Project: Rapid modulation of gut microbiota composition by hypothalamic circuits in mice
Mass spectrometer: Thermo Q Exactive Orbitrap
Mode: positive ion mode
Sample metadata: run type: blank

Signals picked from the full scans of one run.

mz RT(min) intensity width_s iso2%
287.8884 8.22 1.3e5 145 -
85.0397 8.22 1.0e5 145 -
137.9874 8.22 8.9e4 141 -
178.1226 8.22 7.9e4 87 -
165.1022 8.22 7.8e4 36 -
115.0754 8.22 7.5e4 64 -
196.0168 8.22 7.3e4 128 -
151.0965 8.22 5.9e4 64 -
181.0284 8.22 5.4e4 100 -
158.0811 8.22 5.2e4 84 -
153.0109 8.22 5.0e4 235 -
155.1290 8.22 3.6e4 58 -
131.0926 8.27 1.0e5 93 -
134.0713 8.27 7.3e4 110 -
182.9766 8.27 6.7e4 52 -
523.8541 8.27 6.7e4 39 -
112.0757 8.27 5.8e4 110 -
219.1337 8.27 5.7e4 42 -
134.1175 8.33 3.2e5 23 -
174.9926 8.33 3.2e5 13 -
99.0553 8.33 3.2e5 84 -
139.0866 8.33 3.0e5 64 -
155.1178 8.33 2.8e5 19 -
143.1179 8.33 2.5e5 26 -
129.0658 8.33 2.5e5 77 -
83.0803 8.33 2.4e5 23 -
144.1132 8.33 2.3e5 26 -
187.1076 8.33 2.3e5 23 -
156.1131 8.33 2.1e5 23 -
169.0971 8.33 2.1e5 45 -
125.1073 8.33 2.1e5 45 -
87.0916 8.33 2.0e5 26 -
146.0812 8.33 1.9e5 87 -
173.0921 8.33 1.7e5 48 -
136.0870 8.33 1.7e5 68 -
170.0923 8.33 1.6e5 42 -
174.1237 8.33 1.5e5 23 -
201.1233 8.33 1.4e5 23 -
168.1130 8.33 1.4e5 26 -
176.9909 8.33 1.4e5 35 -
169.1334 8.33 1.3e5 35 -
113.1072 8.33 1.2e5 26 -
132.0767 8.33 1.2e5 42 -
170.1287 8.33 1.2e5 48 -
126.1025 8.33 1.2e5 39 -
123.0916 8.33 1.1e5 13 -
109.0761 8.33 1.1e5 61 -
153.1021 8.33 1.1e5 45 -
166.0975 8.33 1.1e5 68 -
185.1285 8.33 1.1e5 42 -
155.0926 8.33 1.1e5 39 -
84.0556 8.33 1.0e5 36 -
140.1182 8.33 1.0e5 23 -
199.1076 8.33 9.6e4 32 -
138.1026 8.33 9.4e4 48 -
185.0921 8.33 9.2e4 42 -
188.1029 8.33 8.9e4 29 -
199.1440 8.33 8.4e4 16 -
208.1179 8.33 7.5e4 32 -
182.1288 8.33 7.3e4 29 -
196.1080 8.33 7.2e4 32 -
139.1230 8.33 7.2e4 51 -
187.1440 8.33 7.0e4 55 -
142.0863 8.33 6.9e4 71 -
153.1386 8.33 6.8e4 32 -
86.0712 8.33 6.5e4 55 -
213.1233 8.33 6.0e4 45 -
182.0923 8.33 5.8e4 32 -
139.0978 8.33 5.4e4 58 -
215.1389 8.33 5.2e4 39 -
229.1181 8.33 4.7e4 35 -
181.1083 8.33 4.6e4 71 -
215.1025 8.33 4.3e4 23 -
171.9929 8.33 3.8e4 65 -
137.1073 8.33 3.6e4 32 -
180.0767 8.33 3.4e4 77 -
226.1647 8.33 3.1e4 104 -
66.0340 8.38 2.3e5 87 -
155.0814 8.38 2.1e5 68 -
144.9774 8.38 1.1e5 55 -
118.0611 8.38 1.0e5 19 -
509.8123 8.38 7.5e4 23 -
91.0502 8.38 7.0e4 48 -
184.9893 8.38 5.2e4 122 -
130.1226 8.38 5.1e4 100 -
277.8596 8.38 4.3e4 157 -
151.0866 8.38 4.3e4 171 -
81.9879 8.38 4.0e4 177 -
300.8257 8.38 3.5e4 68 -
242.9407 8.38 2.9e4 29 -
564.8803 8.44 5.3e4 32 -
332.9017 8.44 4.2e4 135 -
201.0732 8.44 2.5e4 29 -
65.0130 8.44 2.3e4 36 -
110.0713 8.54 2.0e5 77 -
523.8294 8.54 4.9e4 32 -
166.0863 8.54 3.0e4 52 -
83.0405 8.65 2.7e5 35 -
141.0658 8.65 1.9e5 65 -
81.0472 8.65 1.5e5 45 -
